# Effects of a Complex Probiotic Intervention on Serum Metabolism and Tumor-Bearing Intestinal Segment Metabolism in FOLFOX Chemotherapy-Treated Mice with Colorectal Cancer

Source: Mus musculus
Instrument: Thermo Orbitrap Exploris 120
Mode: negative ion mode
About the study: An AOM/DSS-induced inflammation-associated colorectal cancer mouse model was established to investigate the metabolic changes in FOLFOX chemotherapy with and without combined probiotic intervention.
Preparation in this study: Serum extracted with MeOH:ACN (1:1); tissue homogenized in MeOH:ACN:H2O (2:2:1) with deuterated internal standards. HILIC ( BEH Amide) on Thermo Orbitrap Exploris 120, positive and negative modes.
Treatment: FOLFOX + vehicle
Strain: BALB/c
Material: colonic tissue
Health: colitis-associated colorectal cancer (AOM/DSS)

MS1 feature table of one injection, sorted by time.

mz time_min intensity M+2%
259.012 2.49 2.7e5 -
240.035 2.49 2.0e5 -
172.061 2.49 2.0e5 -
216.087 2.49 1.9e5 -
458.067 2.49 1.5e5 -
302.096 2.49 1.4e5 -
203.045 2.50 1.5e6 -
272.061 2.50 1.1e6 -
289.103 2.50 8.4e5 -
195.044 2.50 7.2e5 -
226.082 2.50 5.7e5 -
273.065 2.50 5.3e5 -
336.061 2.50 4.9e5 -
224.067 2.50 4.9e5 -
317.147 2.50 4.1e5 -
237.973 2.50 3.7e5 -
352.098 2.50 3.7e5 -
261.054 2.50 3.5e5 -
267.025 2.50 3.5e5 -
266.041 2.50 3.4e5 -
124.983 2.50 3.4e5 -
256.019 2.50 3.1e5 -
333.121 2.50 3.1e5 -
321.050 2.50 3.1e5 -
243.097 2.50 3.0e5 -
210.016 2.50 2.8e5 -
206.045 2.50 2.8e5 -
155.046 2.50 2.6e5 -
272.034 2.50 2.4e5 -
377.155 2.50 2.3e5 -
215.064 2.50 2.2e5 -
175.097 2.50 2.1e5 -
368.050 2.50 2.1e5 -
226.074 2.50 2.1e5 -
251.073 2.50 1.9e5 -
435.160 2.50 1.8e5 -
85.029 2.50 1.7e5 -
213.051 2.50 1.4e5 -
112.040 2.50 1.4e5 -
224.051 2.50 1.4e5 -
270.057 2.50 1.4e5 -
221.092 2.51 1.4e6 -
293.175 2.51 1.0e6 -
285.084 2.51 8.8e5 -
283.163 2.51 7.9e5 -
228.064 2.51 7.3e5 -
299.137 2.51 5.4e5 -
288.059 2.51 5.2e5 -
301.058 2.51 4.5e5 -
292.129 2.51 4.3e5 -
305.055 2.51 4.2e5 -
318.112 2.51 4.0e5 -
343.171 2.51 4.0e5 -
131.084 2.51 4.0e5 -
289.078 2.51 3.5e5 -
359.148 2.51 3.5e5 -
215.109 2.51 3.1e5 -
167.020 2.51 2.9e5 -
286.182 2.51 2.9e5 -
304.033 2.51 2.7e5 -
379.066 2.51 2.5e5 -
443.114 2.51 2.1e5 -
302.156 2.51 2.1e5 -
227.067 2.51 2.1e5 -
273.100 2.51 1.9e5 -
241.038 2.51 1.9e5 -
416.166 2.51 1.9e5 -
253.946 2.51 1.7e5 -
308.055 2.51 1.7e5 -
345.021 2.51 1.7e5 -
225.064 2.51 1.6e5 -
275.072 2.51 1.6e5 -
291.094 2.51 1.6e5 -
231.082 2.51 1.4e5 -
170.079 2.51 1.4e5 -
256.093 2.51 1.4e5 -
161.008 2.51 1.3e5 -
372.105 2.52 9.3e5 -
385.070 2.52 5.3e5 -
123.902 2.52 3.9e5 -
302.054 2.52 3.7e5 -
207.077 2.52 3.4e5 -
219.080 2.52 3.0e5 -
158.082 2.52 2.8e5 -
275.117 2.52 2.3e5 -
205.065 2.52 2.2e5 -
87.045 2.52 1.9e5 -
335.064 2.52 1.9e5 -
296.091 2.52 1.8e5 -
190.050 2.52 1.8e5 -
150.022 2.52 1.5e5 -
274.095 2.52 1.5e5 -
361.070 2.52 1.4e5 -
82.954 2.52 1.4e5 -
254.079 2.54 1.3e6 -
318.027 2.54 1.2e6 -
321.079 2.54 9.1e5 -
319.054 2.54 8.9e5 -
244.098 2.54 6.8e5 -
459.194 2.54 4.5e5 -
219.100 2.54 4.5e5 -
256.076 2.54 4.4e5 -
146.082 2.54 4.1e5 -
501.193 2.54 3.2e5 -
364.122 2.54 3.0e5 -
444.173 2.54 2.0e5 -
370.077 2.54 1.9e5 -
241.046 2.54 1.4e5 -
300.105 2.55 1.6e6 -
410.129 2.55 1.5e6 -
445.198 2.55 1.4e6 -
316.079 2.55 5.9e5 -
444.202 2.55 3.6e5 -
481.202 2.55 2.6e5 -
363.139 2.55 2.6e5 -
398.083 2.55 2.3e5 -
300.093 2.55 2.3e5 -
497.197 2.55 2.0e5 -
376.091 2.55 1.8e5 -
277.216 2.55 1.7e5 -
392.118 2.56 1.6e6 -
428.176 2.56 8.9e5 -
253.216 2.56 6.8e5 -
398.165 2.56 4.7e5 -
409.144 2.56 3.9e5 -
436.228 2.56 2.3e5 -
306.129 2.56 2.2e5 -
346.160 2.56 2.1e5 -
125.900 2.56 2.0e5 -
365.118 2.56 1.5e5 -
258.073 2.56 1.3e5 -
144.030 2.57 1.2e6 -
103.003 2.57 9.2e5 -
126.019 2.57 8.4e5 -
278.114 2.57 8.3e5 -
275.033 2.57 3.4e5 -
247.165 2.57 3.3e5 -
102.056 2.57 2.6e5 -
410.147 2.57 1.9e5 -
179.066 2.57 1.8e5 -
396.149 2.57 1.5e5 -
82.029 2.57 1.4e5 -
344.134 2.58 1.2e6 -
385.160 2.58 1.2e6 -
342.118 2.58 4.1e5 -
338.087 2.58 4.0e5 -
235.075 2.58 3.1e5 -
427.171 2.58 1.8e5 -
384.197 2.58 1.7e5 -
355.114 2.58 1.4e5 -
155.020 2.59 1.2e6 -
284.267 2.59 4.4e5 -
113.024 2.59 3.0e5 -
374.144 2.59 2.9e5 -
366.202 2.59 2.1e5 -
296.226 2.59 2.0e5 -
221.066 2.59 1.9e5 -
143.034 2.59 1.4e5 -
231.098 2.59 1.4e5 -
119.034 2.60 1.3e6 -
351.176 2.60 1.1e6 -
278.087 2.60 9.8e5 -
296.181 2.60 9.5e5 -
209.066 2.60 9.4e5 -
227.139 2.60 6.6e5 -
208.118 2.60 6.1e5 -
327.191 2.60 5.6e5 -
225.108 2.60 5.5e5 -
244.082 2.60 5.4e5 -
308.134 2.60 4.9e5 -
262.092 2.60 4.6e5 -
398.264 2.60 4.5e5 -
330.166 2.60 3.5e5 -
321.129 2.60 2.7e5 -
173.048 2.60 2.4e5 -
393.186 2.60 2.3e5 -
548.374 2.60 1.9e5 -
226.074 2.60 1.9e5 -
304.150 2.60 1.7e5 -
131.034 2.60 1.6e5 -
137.024 2.60 1.6e5 -
277.999 2.60 1.4e5 -
159.029 2.60 1.4e5 -
268.121 2.60 1.3e5 -
251.124 2.60 1.3e5 -
154.036 2.61 8.6e5 -
283.163 2.61 4.8e5 -
260.077 2.61 4.3e5 -
323.117 2.61 4.0e5 -
340.160 2.61 4.0e5 -
299.136 2.61 2.5e5 -
322.113 2.61 2.4e5 -
215.064 2.61 2.2e5 -
213.093 2.61 1.6e5 -
198.089 2.61 1.5e5 -
367.171 2.61 1.4e5 -
139.026 2.62 1.6e6 -
272.098 2.62 9.5e5 -
288.075 2.62 8.6e5 -
468.169 2.62 8.0e5 -
74.024 2.62 3.8e5 -
236.077 2.62 2.9e5 -
367.104 2.62 2.7e5 -
183.028 2.62 2.6e5 -
304.095 2.62 2.5e5 -
96.020 2.62 2.5e5 -
138.042 2.62 2.5e5 -
343.171 2.62 1.8e5 -
359.149 2.62 1.8e5 -
467.185 2.62 1.5e5 -
176.056 2.62 1.4e5 -
163.024 2.62 1.4e5 -
252.062 2.64 1.0e6 -
348.126 2.64 5.5e5 -
130.093 2.64 3.6e5 -
264.034 2.64 2.7e5 -
397.114 2.64 2.7e5 -
370.077 2.64 2.0e5 -
185.056 2.64 2.0e5 -
272.124 2.64 1.7e5 -
365.088 2.64 1.5e5 -
209.045 2.64 1.4e5 -
228.083 2.65 7.2e5 -
354.101 2.65 2.4e5 -
142.050 2.65 1.7e5 -
282.983 2.65 1.6e5 -
387.052 2.65 1.3e5 -
283.077 2.66 1.2e6 -
226.057 2.66 3.8e5 -
301.129 2.66 2.2e5 -
156.052 2.66 2.1e5 -
340.020 2.66 1.5e5 -
187.108 2.67 5.3e5 -
245.042 2.67 2.0e5 -
309.039 2.67 1.9e5 -
299.072 2.68 9.6e5 -
219.977 2.68 7.1e5 -
155.001 2.68 4.6e5 -
283.028 2.68 4.5e5 -
299.005 2.68 4.3e5 -
267.009 2.68 3.9e5 -
381.006 2.68 1.6e5 -
223.019 2.68 1.6e5 -
301.979 2.68 1.3e5 -
259.069 2.69 3.4e5 -
275.043 2.69 2.0e5 -
319.089 2.69 1.3e5 -
244.043 2.70 8.6e5 -
219.048 2.70 2.7e5 -
340.070 2.70 1.7e5 -
311.163 2.70 1.6e5 -
358.116 2.70 1.4e5 -
229.007 2.70 1.3e5 -
306.032 2.72 1.4e6 5
233.021 2.72 9.3e5 -
226.996 2.72 8.7e5 32
328.106 2.72 8.5e5 -
253.031 2.72 8.0e5 -
246.020 2.72 5.6e5 -
388.034 2.72 5.2e5 17
319.076 2.72 5.1e5 -
372.057 2.72 4.9e5 19
379.084 2.72 4.8e5 -
293.029 2.72 4.1e5 -
309.006 2.72 3.3e5 -
314.064 2.72 3.2e5 -
251.078 2.72 3.1e5 -
395.062 2.72 2.7e5 -
343.099 2.72 2.5e5 -
443.114 2.72 2.3e5 -
477.063 2.72 2.2e5 -
330.122 2.72 2.1e5 -
227.067 2.72 2.1e5 -
259.012 2.72 2.0e5 -
312.049 2.72 2.0e5 -
284.061 2.72 1.9e5 -
100.040 2.72 1.9e5 -
404.008 2.72 1.8e5 -
248.994 2.72 1.8e5 -
461.087 2.72 1.8e5 -
188.036 2.72 1.7e5 -
391.008 2.72 1.7e5 -
212.067 2.72 1.6e5 -
448.043 2.72 1.6e5 -
255.046 2.72 1.5e5 -
270.057 2.72 1.3e5 -
261.108 2.72 1.3e5 -
211.001 2.73 7.1e5 -
215.032 2.73 4.4e5 -
308.055 2.73 2.5e5 -
162.939 2.73 2.4e5 -
357.107 2.73 1.9e5 -
470.035 2.73 1.8e5 -
375.031 2.73 1.7e5 -
244.066 2.74 9.5e5 -
181.071 2.74 7.8e5 5
258.145 2.74 6.2e5 -
309.111 2.74 5.5e5 -
173.093 2.74 4.0e5 -
203.999 2.74 3.3e5 -
267.098 2.74 2.4e5 -
116.928 2.74 2.0e5 -
174.992 2.74 1.8e5 -
222.951 2.74 1.8e5 -
365.130 2.74 1.4e5 -
187.108 2.75 9.9e5 -
235.973 2.75 4.4e5 -
234.975 2.75 3.6e5 -
359.013 2.75 3.1e5 -
286.002 2.75 1.5e5 -
343.036 2.75 1.4e5 -
236.970 2.75 1.4e5 -
220.995 2.75 1.3e5 -
203.103 2.76 6.3e5 -
209.948 2.76 4.8e5 -
167.020 2.76 4.0e5 -
137.035 2.76 2.7e5 -
221.984 2.76 2.2e5 -
160.061 2.76 1.6e5 -
403.101 2.77 9.2e5 -
433.069 2.77 4.2e5 -
272.999 2.77 4.0e5 -
79.957 2.77 3.9e5 -
351.096 2.77 2.7e5 -
387.106 2.77 1.5e5 -
235.082 2.77 1.4e5 -
369.120 2.77 1.3e5 -
334.080 2.77 1.3e5 -
306.085 2.78 7.5e5 -
886.081 2.78 4.2e5 -
1074.600 2.78 2.7e5 -
949.088 2.78 2.1e5 -
1199.616 2.78 1.7e5 -
199.072 2.78 1.7e5 -
1082.590 2.78 1.5e5 -
338.011 2.79 5.2e5 -
1144.095 2.79 2.6e5 -
937.100 2.81 1.6e6 -
79.957 2.81 1.5e6 -
1062.114 2.81 1.5e6 -
1186.627 2.81 1.4e6 -
185.021 2.81 1.4e6 -
999.607 2.81 1.3e6 33
1124.621 2.81 1.3e6 48
125.006 2.81 1.2e6 -
374.035 2.81 9.6e5 -
1187.128 2.81 8.0e5 -
125.004 2.81 5.7e5 -
316.033 2.81 4.6e5 -
83.231 2.81 3.5e5 -
97.122 2.81 3.1e5 -
628.057 2.81 2.9e5 -
211.039 2.81 2.7e5 -
158.045 2.81 2.6e5 -
503.040 2.81 2.3e5 -
326.995 2.81 1.9e5 -
111.013 2.81 1.7e5 -
749.578 2.81 1.6e5 -
413.289 2.81 1.4e5 -
88.004 2.82 2.4e5 -
1135.610 2.82 2.3e5 -
166.029 2.82 2.3e5 -
1081.589 2.82 2.3e5 -
206.030 2.82 2.3e5 -
1197.617 2.82 2.0e5 -
227.128 2.82 2.0e5 -
298.023 2.82 1.8e5 -
1018.584 2.82 1.4e5 -
181.028 2.83 1.2e6 -
947.589 2.83 4.4e5 -
1011.095 2.83 4.3e5 -
1072.603 2.83 4.3e5 -
948.588 2.83 4.3e5 -
885.082 2.83 3.9e5 -
116.035 2.83 3.7e5 -
1010.096 2.83 3.6e5 -
1135.111 2.83 3.5e5 -
205.064 2.83 3.1e5 -
955.576 2.83 2.9e5 -
1011.595 2.83 2.5e5 -
822.575 2.83 2.5e5 -
1137.107 2.83 2.4e5 -
948.090 2.83 2.3e5 -
893.069 2.83 2.2e5 -
331.263 2.83 2.1e5 -
1080.590 2.83 2.0e5 -
134.894 2.83 2.0e5 -
1074.103 2.83 2.0e5 -
1143.098 2.83 1.9e5 -
1144.597 2.83 1.7e5 82
886.581 2.83 1.6e5 -
309.279 2.83 1.4e5 -
956.076 2.83 1.3e5 -
364.090 2.84 1.3e6 -
896.072 2.84 7.7e5 -
1021.085 2.84 5.7e5 42
912.045 2.84 4.5e5 -
1146.098 2.84 3.8e5 52
304.069 2.84 3.1e5 -
1037.059 2.84 2.8e5 62
